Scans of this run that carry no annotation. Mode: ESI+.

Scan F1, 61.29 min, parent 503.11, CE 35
strong (>30%): 281.08
medium (5-30%): 415.00 341.12 298.61 485.06 221.18 461.03 484.28
weak (<5%): 443.37 503.02 265.20 483.01 358.70 493.20

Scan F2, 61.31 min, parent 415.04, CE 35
strong (>30%): 326.94
medium (5-30%): 397.19 396.33 399.17
weak (<5%): 344.98 344.35 406.07 387.10 415.11

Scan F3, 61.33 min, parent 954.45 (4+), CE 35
strong (>30%): 1066.37 928.86 1199.31 1170.37 862.27 1096.96 1129.40 936.75 935.76 1067.35 1162.74 1098.85 924.37 853.44

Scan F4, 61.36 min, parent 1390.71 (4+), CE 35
strong (>30%): 1839.23 1343.73 1480.40 1537.36 1594.63 1284.06 1470.06 1703.08 1507.95 1505.97 1453.67 1372.53 951.40 1511.59

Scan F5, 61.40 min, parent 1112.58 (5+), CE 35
strong (>30%): 1224.99 1437.72 1196.83 1201.54 959.35 953.60 1220.99 1343.30 1438.58 1053.17 932.52 1196.00 836.83 1054.08

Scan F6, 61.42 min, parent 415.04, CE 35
strong (>30%): 327.07
medium (5-30%): 344.67 397.10
weak (<5%): 398.98 396.08 387.20

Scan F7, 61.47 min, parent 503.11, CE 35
strong (>30%): 281.12
medium (5-30%): 415.06 484.96 341.06 298.83 220.97
weak (<5%): 298.12 503.16 443.97 461.30 456.89 485.89 483.11 442.94

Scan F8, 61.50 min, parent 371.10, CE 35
strong (>30%): 355.04
medium (5-30%): 352.84 258.98 329.94
weak (<5%): 282.10 283.21 129.09 326.94 147.09

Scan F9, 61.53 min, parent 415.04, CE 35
strong (>30%): 327.05
medium (5-30%): 397.10 344.73 396.39 399.02

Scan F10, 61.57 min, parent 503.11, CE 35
strong (>30%): 281.09
medium (5-30%): 415.02 484.85 221.05 340.99 298.48 443.84
weak (<5%): 485.68 265.24 458.87 456.73 484.01 473.73 327.23

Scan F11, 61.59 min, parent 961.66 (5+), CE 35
strong (>30%): 1204.23 1016.64 939.14 915.45 869.54 1134.47 1335.13 897.85 937.42 931.55 911.99 943.31 832.54 907.44

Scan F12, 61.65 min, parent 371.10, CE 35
strong (>30%): 355.10
medium (5-30%): 352.95 330.07 282.08
weak (<5%): 283.05 128.98 146.99 350.90 258.96 326.83 370.89 311.16 352.15 281.10

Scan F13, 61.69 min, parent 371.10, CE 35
strong (>30%): 355.05
medium (5-30%): 352.90 329.99
weak (<5%): 282.08 129.01 146.75 283.20 370.81 326.98 259.09

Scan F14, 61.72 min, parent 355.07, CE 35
strong (>30%): 267.04
medium (5-30%): 284.93
weak (<5%): 339.15 336.88

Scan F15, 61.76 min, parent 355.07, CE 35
strong (>30%): 267.03
medium (5-30%): 284.75
weak (<5%): 336.91 339.04

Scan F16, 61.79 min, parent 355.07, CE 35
strong (>30%): 267.00
medium (5-30%): 284.87
weak (<5%): 339.15 337.07 268.88

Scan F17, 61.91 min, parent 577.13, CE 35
strong (>30%): 558.84
medium (5-30%): 518.07 415.09 221.15 355.21 281.11 517.37 536.16 559.76 556.79 548.58 533.23 541.03 530.78

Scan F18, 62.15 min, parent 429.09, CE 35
strong (>30%): 341.00
medium (5-30%): 358.64 410.96
weak (<5%): 318.85 357.60 410.34 209.02

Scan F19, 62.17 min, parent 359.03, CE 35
strong (>30%): 340.99
medium (5-30%): 269.97 269.04 326.96 271.06 342.05 317.92
weak (<5%): 268.29 286.91 287.75 330.57 342.94

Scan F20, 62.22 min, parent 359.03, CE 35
strong (>30%): 341.02
medium (5-30%): 270.08 327.03 269.06 358.79 271.17 341.88
weak (<5%): 288.16 318.09 268.09 314.89 330.93 286.91 343.07

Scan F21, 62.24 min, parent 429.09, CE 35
strong (>30%): 341.01
medium (5-30%): 358.76 410.94 358.13 318.91

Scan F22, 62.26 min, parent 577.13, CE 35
strong (>30%): 558.89 221.12 355.11 281.14
medium (5-30%): 415.12 556.99 559.97 577.23 530.77 540.71 249.08 489.03 542.00 549.76

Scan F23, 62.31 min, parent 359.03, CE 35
strong (>30%): 341.01
medium (5-30%): 270.04 269.00 327.01 271.10
weak (<5%): 268.09 341.94 288.18 317.90 287.19 322.61 342.83 358.87

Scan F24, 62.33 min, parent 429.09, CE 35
strong (>30%): 341.05
medium (5-30%): 358.63 318.98 410.82
weak (<5%): 357.89

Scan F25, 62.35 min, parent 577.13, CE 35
strong (>30%): 355.17 558.81 415.05 221.07 281.16 540.91 488.98
medium (5-30%): 559.76 567.42 495.06 530.74 513.55 266.99 539.76

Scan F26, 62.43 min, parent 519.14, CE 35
strong (>30%): 281.02 500.78 503.06
medium (5-30%): 501.96 482.81 481.05 455.52 473.13 518.89 414.91 498.72 298.94
weak (<5%): 483.74 477.87

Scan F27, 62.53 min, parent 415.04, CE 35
strong (>30%): 327.03
medium (5-30%): 396.74 344.66
weak (<5%): 399.11 397.84

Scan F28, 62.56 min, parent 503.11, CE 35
strong (>30%): 281.04
medium (5-30%): 414.97 341.14 484.94 298.60 221.03
weak (<5%): 265.08 466.81 484.14 457.03 326.95

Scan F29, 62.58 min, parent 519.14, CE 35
strong (>30%): 281.20 500.98 503.03
medium (5-30%): 500.23 482.90 501.97 518.99 472.83 298.88 298.06 491.05 499.15 477.87 385.31

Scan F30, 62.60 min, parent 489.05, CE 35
strong (>30%): 400.99
medium (5-30%): 470.81 452.81
weak (<5%): 442.82 450.67 471.86 281.89 418.08 418.91

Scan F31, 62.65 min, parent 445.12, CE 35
strong (>30%): 429.09
medium (5-30%): 341.13 426.80
weak (<5%): 427.62

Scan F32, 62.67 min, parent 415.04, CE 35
strong (>30%): 327.01
medium (5-30%): 396.75 344.87
weak (<5%): 399.13 397.85 344.15

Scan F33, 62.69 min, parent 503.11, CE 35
strong (>30%): 281.13
medium (5-30%): 415.02 341.09 484.79 221.10 298.76
weak (<5%): 264.96 466.72 456.90 485.62

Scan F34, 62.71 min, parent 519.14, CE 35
strong (>30%): 281.14 500.75 502.96
medium (5-30%): 501.81 483.02 472.87 503.65 474.54 456.01 436.84 298.51
weak (<5%): 404.91 355.81 473.66

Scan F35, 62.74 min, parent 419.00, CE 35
strong (>30%): 400.87
medium (5-30%): 330.02 329.16 403.03 401.69 377.63 372.79 331.05
weak (<5%): 328.02 382.80 419.13 365.95

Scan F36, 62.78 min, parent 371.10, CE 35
strong (>30%): 355.01
medium (5-30%): 352.87
weak (<5%): 147.07 353.93 282.19 258.85 129.10

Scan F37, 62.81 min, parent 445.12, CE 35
strong (>30%): 429.03
medium (5-30%): 341.10 426.79
weak (<5%): 358.25 427.70 408.90

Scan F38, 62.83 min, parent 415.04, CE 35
strong (>30%): 326.98
medium (5-30%): 396.87 344.80
weak (<5%): 399.20 397.80

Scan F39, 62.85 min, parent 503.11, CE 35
strong (>30%): 281.05
medium (5-30%): 415.14 484.88 341.02 298.81 221.04
weak (<5%): 484.19 502.82 265.14 298.11 486.76 485.77

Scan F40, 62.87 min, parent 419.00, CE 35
strong (>30%): 400.90
medium (5-30%): 330.06 403.03 329.10 372.82 331.27 382.79
weak (<5%): 377.78 418.99 401.84 328.09 390.84 417.34 398.90

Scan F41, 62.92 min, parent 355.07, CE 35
strong (>30%): 266.98
medium (5-30%): 284.87
weak (<5%): 339.05 336.97

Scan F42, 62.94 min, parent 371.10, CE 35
strong (>30%): 354.96
medium (5-30%): 352.85
weak (<5%): 282.07 129.12 283.02 146.97

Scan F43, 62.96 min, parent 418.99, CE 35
strong (>30%): 400.97 330.07 400.36
medium (5-30%): 328.94 418.70 401.78 402.97 374.84 327.93 372.96 331.12 390.87
weak (<5%): 399.07 382.96

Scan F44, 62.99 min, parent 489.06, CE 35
strong (>30%): 400.97
medium (5-30%): 470.88
weak (<5%): 471.87 418.07 443.03 417.21 468.75 418.73

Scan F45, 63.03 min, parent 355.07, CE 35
strong (>30%): 266.96
medium (5-30%): 284.89
weak (<5%): 339.00 336.87

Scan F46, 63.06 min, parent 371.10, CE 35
strong (>30%): 355.08
medium (5-30%): 352.88
weak (<5%): 283.07 353.99 128.88 282.04 370.70 258.95

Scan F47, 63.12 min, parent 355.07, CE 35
strong (>30%): 267.08
medium (5-30%): 284.85
weak (<5%): 336.82 339.01

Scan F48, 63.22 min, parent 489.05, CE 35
strong (>30%): 400.95
medium (5-30%): 471.02 470.31
weak (<5%): 417.79 452.98

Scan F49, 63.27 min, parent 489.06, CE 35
strong (>30%): 400.99
medium (5-30%): 470.92
weak (<5%): 471.92 470.27 460.68 418.55 443.75 442.73 468.92 453.00 375.19

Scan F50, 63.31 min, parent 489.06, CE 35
strong (>30%): 401.01
medium (5-30%): 470.83
weak (<5%): 452.85 469.18 443.10 471.72 418.62

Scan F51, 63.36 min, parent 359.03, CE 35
strong (>30%): 340.93
medium (5-30%): 269.97 269.00 326.98 271.03 268.09 358.98 341.93
weak (<5%): 342.95 330.93 317.94 287.32

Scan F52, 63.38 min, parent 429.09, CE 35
strong (>30%): 341.02
medium (5-30%): 358.68 410.92 318.98
weak (<5%): 357.73

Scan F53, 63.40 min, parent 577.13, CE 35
strong (>30%): 558.69 281.12 355.11
medium (5-30%): 221.15 489.07 415.08 559.80 567.86 473.40 542.16 540.78 544.83 393.04 340.82

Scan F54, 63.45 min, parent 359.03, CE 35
strong (>30%): 340.93
medium (5-30%): 270.05 269.00 327.02 270.98 358.67 341.86 268.11
weak (<5%): 342.85 287.67 322.86 286.87 317.93

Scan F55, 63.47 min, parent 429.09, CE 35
strong (>30%): 341.07
medium (5-30%): 410.88 358.53
weak (<5%): 318.85

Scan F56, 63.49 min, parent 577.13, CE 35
strong (>30%): 558.69 355.19 221.14 415.03 488.98
medium (5-30%): 281.03 483.24 482.53 559.65 267.18 531.22 540.62 576.91 420.76

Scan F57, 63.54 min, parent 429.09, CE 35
strong (>30%): 341.07
medium (5-30%): 358.62 410.88
weak (<5%): 318.91 411.71

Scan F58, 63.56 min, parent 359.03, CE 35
strong (>30%): 340.99
medium (5-30%): 270.02 269.03 271.02 326.91 342.05 267.99 358.92 287.08
weak (<5%): 344.82 288.00 343.03 285.94

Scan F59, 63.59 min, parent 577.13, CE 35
strong (>30%): 558.59 355.08 221.11 489.03 281.12 530.97
medium (5-30%): 415.19 540.82 267.04 462.72 249.22 401.16 556.92 438.65

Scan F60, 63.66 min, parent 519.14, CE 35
strong (>30%): 281.17 503.06 500.80
medium (5-30%): 221.04 502.04 519.38 499.04 425.04 298.54 473.06 482.51 480.91 474.89
weak (<5%): 462.04

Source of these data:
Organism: Homo sapiens
Instrument: Thermo LTQ XL
Preparation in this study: Sweat pooled, frozen, lyophilized; SDS-PAGE in 2 gels (175 ug peptides or 2 ug protein), slices excised, in-gel digested, reversed-phase nanoLC-MS/MS (Easy-Spray PepMap) on LTQ XL.
Fraction: gel slice D
Material: sweat
Method: gel loaded with 2ug_Protein
Treatment: exercise on treadmill
Study: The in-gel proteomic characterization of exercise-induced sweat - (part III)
